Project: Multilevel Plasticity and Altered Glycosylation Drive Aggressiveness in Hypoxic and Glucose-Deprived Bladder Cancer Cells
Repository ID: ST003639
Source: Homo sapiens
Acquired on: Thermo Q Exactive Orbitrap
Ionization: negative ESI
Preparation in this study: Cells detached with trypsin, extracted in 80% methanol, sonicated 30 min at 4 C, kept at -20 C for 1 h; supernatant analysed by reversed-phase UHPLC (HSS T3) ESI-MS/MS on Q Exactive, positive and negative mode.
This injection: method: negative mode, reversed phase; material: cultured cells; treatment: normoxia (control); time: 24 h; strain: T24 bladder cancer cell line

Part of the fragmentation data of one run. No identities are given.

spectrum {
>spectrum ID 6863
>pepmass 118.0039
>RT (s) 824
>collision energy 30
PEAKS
118.004|156  100.925|82  66.009|1000
}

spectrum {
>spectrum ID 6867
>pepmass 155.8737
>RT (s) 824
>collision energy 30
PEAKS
155.874|941  139.979|38  113.925|58  108.990|124
93.000|61  85.003|356  80.964|307  77.006|214
66.009|36  63.974|30  57.975|1000
}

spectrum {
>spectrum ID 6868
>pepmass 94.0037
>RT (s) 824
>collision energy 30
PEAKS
94.004|1000  79.956|577  67.001|199  66.008|142
}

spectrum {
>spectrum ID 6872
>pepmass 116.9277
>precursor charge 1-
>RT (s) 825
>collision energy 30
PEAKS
116.928|1000  100.925|29  99.925|246  90.009|28
66.009|119
}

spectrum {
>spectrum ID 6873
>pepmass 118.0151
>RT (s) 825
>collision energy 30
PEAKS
118.015|744  100.925|66  66.009|1000
}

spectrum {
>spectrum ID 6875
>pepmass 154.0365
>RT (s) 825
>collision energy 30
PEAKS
154.037|49  128.029|53  127.025|1000  106.920|45
103.995|43  102.030|42  96.959|64  87.999|873
85.003|679  70.080|32  70.017|32  66.008|63
56.001|38  51.955|32
}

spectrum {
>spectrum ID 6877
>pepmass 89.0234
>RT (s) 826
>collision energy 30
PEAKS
89.023|1000  73.071|72  53.220|53
}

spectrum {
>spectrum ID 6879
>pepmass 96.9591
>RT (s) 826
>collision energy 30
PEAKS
96.959|1000  81.952|11  79.956|60  53.961|9
}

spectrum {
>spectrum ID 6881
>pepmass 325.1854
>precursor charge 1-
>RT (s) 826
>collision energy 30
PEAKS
325.186|1000  185.135|89  184.909|70  183.012|262
164.893|140  73.060|59
}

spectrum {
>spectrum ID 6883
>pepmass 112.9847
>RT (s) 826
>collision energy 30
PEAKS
112.985|32  95.951|47  68.995|1000
}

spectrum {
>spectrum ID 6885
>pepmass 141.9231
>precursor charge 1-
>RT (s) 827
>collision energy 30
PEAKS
141.923|81  109.933|100  100.925|52  99.925|1000
}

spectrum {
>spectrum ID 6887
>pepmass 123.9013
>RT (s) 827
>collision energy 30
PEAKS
123.901|1000  96.959|144  96.020|219  94.980|132
85.946|23  79.956|119  65.997|38
}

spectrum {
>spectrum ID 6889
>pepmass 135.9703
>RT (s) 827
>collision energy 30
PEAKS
135.970|163  109.941|1000  93.020|46  87.999|24
80.964|32  66.009|51  65.997|23  65.013|44
}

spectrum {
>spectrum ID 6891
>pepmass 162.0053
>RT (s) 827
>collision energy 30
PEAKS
127.897|21  125.899|52  118.992|68  118.015|562
116.920|68  115.920|1000  66.009|359  61.987|148
}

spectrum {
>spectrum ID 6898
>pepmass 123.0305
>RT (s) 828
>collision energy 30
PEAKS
96.019|1000  94.979|78  79.956|107  65.997|49
}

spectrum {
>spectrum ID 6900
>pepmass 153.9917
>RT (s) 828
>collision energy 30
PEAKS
153.992|594  136.823|41  127.026|1000  102.030|56
97.058|31  96.959|40  87.999|656  85.003|699
68.994|45  66.009|49
}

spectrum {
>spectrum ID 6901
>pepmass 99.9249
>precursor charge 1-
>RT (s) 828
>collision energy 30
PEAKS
99.925|1000  79.822|14  76.624|16  63.819|14
62.318|15  61.642|15  53.248|12
}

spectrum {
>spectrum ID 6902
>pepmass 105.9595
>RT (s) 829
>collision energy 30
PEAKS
105.960|1000  97.887|33  90.116|33  65.013|87
61.987|33  57.043|36
}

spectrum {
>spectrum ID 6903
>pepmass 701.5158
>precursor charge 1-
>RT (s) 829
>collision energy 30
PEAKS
659.587|103  564.237|96  426.144|55  410.661|61
341.304|67  293.262|56  281.250|1000  255.234|472
200.890|55  171.875|51  116.857|50  78.958|66
76.008|46  61.016|41  54.050|39
}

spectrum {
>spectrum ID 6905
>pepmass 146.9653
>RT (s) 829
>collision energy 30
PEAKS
61.987|1000  57.974|21
}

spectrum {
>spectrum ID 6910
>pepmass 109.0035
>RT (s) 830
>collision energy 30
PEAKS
109.003|1000  99.925|635  81.992|770  66.008|537
65.013|418
}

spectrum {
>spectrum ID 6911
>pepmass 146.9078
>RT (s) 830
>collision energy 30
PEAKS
61.987|1000  57.975|21
}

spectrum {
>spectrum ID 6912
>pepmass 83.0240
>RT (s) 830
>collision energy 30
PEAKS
83.024|1000  66.958|60  59.341|27  50.820|23
}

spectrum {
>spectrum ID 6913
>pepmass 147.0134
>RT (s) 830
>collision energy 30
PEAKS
61.987|1000  57.975|23
}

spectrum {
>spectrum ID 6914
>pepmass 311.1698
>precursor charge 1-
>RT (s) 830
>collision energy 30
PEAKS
311.170|1000  183.012|461  164.939|92  164.898|100
164.886|117  82.113|80
}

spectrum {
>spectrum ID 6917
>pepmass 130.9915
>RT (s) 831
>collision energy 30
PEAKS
61.987|1000
}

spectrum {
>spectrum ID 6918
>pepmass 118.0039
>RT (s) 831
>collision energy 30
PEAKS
118.004|185  100.925|85  66.009|1000
}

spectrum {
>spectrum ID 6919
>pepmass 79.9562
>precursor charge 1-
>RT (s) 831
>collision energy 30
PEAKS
79.956|1000
}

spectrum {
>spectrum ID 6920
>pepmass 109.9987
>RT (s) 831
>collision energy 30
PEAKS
109.999|1000  99.925|33  69.403|24  68.130|23
61.452|20
}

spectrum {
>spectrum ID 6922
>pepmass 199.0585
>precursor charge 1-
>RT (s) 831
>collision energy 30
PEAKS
164.889|29  88.790|21  79.674|26  61.987|1000
}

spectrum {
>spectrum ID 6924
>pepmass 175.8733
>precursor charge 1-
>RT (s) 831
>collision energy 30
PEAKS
95.916|1000  79.956|28
}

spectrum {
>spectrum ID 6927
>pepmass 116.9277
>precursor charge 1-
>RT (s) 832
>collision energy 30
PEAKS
116.928|1000  100.925|33  99.925|279  90.009|25
73.028|6  66.009|135
}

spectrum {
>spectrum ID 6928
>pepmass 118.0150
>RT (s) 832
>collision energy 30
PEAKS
118.015|698  100.925|74  66.009|1000
}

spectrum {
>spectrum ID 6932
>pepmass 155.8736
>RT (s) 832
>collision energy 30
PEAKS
155.874|946  113.925|130  108.990|130  98.972|29
96.959|34  93.001|34  85.003|312  80.964|214
77.005|145  57.975|1000
}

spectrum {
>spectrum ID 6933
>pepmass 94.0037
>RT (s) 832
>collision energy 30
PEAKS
94.004|1000  88.013|140  79.956|285  67.001|142
66.009|299
}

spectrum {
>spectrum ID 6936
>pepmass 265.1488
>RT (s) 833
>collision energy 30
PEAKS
265.149|1000  230.166|54  164.893|86  96.959|942
}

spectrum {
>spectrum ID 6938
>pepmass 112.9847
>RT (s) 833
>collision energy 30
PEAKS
112.985|29  95.951|41  68.995|1000
}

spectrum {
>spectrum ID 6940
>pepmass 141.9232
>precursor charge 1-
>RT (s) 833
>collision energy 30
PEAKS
141.923|87  109.933|120  100.925|65  99.925|1000
}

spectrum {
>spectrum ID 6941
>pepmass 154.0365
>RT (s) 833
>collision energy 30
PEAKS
154.037|45  127.025|1000  102.030|43  96.959|146
87.999|898  85.003|628  66.009|76  63.883|28
}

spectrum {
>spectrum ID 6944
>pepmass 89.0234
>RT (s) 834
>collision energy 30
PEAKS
89.023|1000  77.936|53  58.771|49  54.990|65
}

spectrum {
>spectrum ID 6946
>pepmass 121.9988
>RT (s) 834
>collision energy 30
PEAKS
118.359|95  116.656|86  96.019|795  76.579|93
74.315|81  63.199|100  61.987|1000  59.923|87
}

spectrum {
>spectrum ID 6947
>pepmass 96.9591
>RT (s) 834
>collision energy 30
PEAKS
96.959|1000  79.956|60  70.884|15  68.094|14
}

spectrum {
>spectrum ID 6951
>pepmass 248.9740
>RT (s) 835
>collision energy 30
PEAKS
248.975|1000  184.003|59  170.988|168  164.880|55
84.030|44  61.000|47
}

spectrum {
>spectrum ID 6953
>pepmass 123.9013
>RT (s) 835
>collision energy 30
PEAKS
123.901|1000  113.867|24  102.857|26  101.032|24
96.959|56  96.019|152  94.980|104  79.956|59
65.997|42  52.978|20
}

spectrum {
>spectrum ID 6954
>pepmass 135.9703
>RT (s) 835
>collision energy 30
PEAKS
135.970|169  109.941|1000  109.051|31  93.020|47
87.999|28  80.964|36  66.009|52  65.013|48
}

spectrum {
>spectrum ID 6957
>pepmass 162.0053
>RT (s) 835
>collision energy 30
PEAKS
127.896|28  125.899|60  118.992|20  118.015|569
116.920|26  115.920|1000  66.009|434  61.987|193
}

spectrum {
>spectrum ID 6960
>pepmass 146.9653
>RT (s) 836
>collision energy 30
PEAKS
61.987|1000  57.975|22
}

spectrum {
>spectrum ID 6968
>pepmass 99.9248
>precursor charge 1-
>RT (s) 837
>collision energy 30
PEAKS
99.925|1000  86.211|14  70.976|14  69.569|13
66.648|14  56.753|12  55.871|13  54.818|12
54.490|11  50.396|11
}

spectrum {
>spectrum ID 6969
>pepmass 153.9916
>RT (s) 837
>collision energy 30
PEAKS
153.992|715  127.025|1000  104.983|43  103.994|60
102.030|51  96.959|78  87.999|851  85.003|737
75.907|41  66.009|65  62.941|39
}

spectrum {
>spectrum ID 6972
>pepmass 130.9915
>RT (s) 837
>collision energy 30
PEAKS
61.987|1000
}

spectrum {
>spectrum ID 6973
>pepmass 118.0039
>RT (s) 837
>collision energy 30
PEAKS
118.004|171  100.925|88  66.009|1000
}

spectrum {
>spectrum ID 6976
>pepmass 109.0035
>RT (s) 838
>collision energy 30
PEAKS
109.004|1000  66.008|719
}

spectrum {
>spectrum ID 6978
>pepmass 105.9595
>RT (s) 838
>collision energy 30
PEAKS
105.960|1000  84.940|27  76.966|33  75.016|29
65.013|67
}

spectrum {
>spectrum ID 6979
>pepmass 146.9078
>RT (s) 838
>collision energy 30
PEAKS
61.987|1000  57.974|24
}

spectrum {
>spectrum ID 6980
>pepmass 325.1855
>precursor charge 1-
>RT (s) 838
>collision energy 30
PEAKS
325.185|1000  269.911|86  183.012|260  164.946|89
164.903|100  164.891|89  161.862|72  124.127|68
}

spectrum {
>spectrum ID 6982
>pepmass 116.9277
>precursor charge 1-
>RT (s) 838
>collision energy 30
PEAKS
116.928|1000  100.925|31  99.925|279  90.009|29
66.009|172
}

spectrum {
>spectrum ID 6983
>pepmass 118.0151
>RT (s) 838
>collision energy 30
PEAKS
118.015|677  100.925|93  66.009|1000
}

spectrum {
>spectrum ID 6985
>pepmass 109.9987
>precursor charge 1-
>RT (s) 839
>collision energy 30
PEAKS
109.999|1000  99.925|52  87.033|21  66.008|23
65.997|25  56.994|25
}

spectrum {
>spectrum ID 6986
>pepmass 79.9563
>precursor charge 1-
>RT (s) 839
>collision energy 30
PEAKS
79.956|1000
}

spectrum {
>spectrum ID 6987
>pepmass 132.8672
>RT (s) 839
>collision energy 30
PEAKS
132.867|1000  129.985|22  115.920|329  112.985|177
106.004|42  91.997|21  90.009|34  78.998|22
78.934|19  68.995|530  61.018|18
}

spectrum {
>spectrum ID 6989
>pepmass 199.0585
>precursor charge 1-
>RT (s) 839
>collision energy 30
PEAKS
172.037|26  164.888|37  164.834|26  61.987|1000
}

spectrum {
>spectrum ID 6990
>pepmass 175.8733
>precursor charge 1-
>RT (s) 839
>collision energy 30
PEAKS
164.892|29  95.916|1000  79.956|36
}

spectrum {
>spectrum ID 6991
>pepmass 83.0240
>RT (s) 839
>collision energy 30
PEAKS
83.024|1000  78.257|29  72.765|28  66.958|60
}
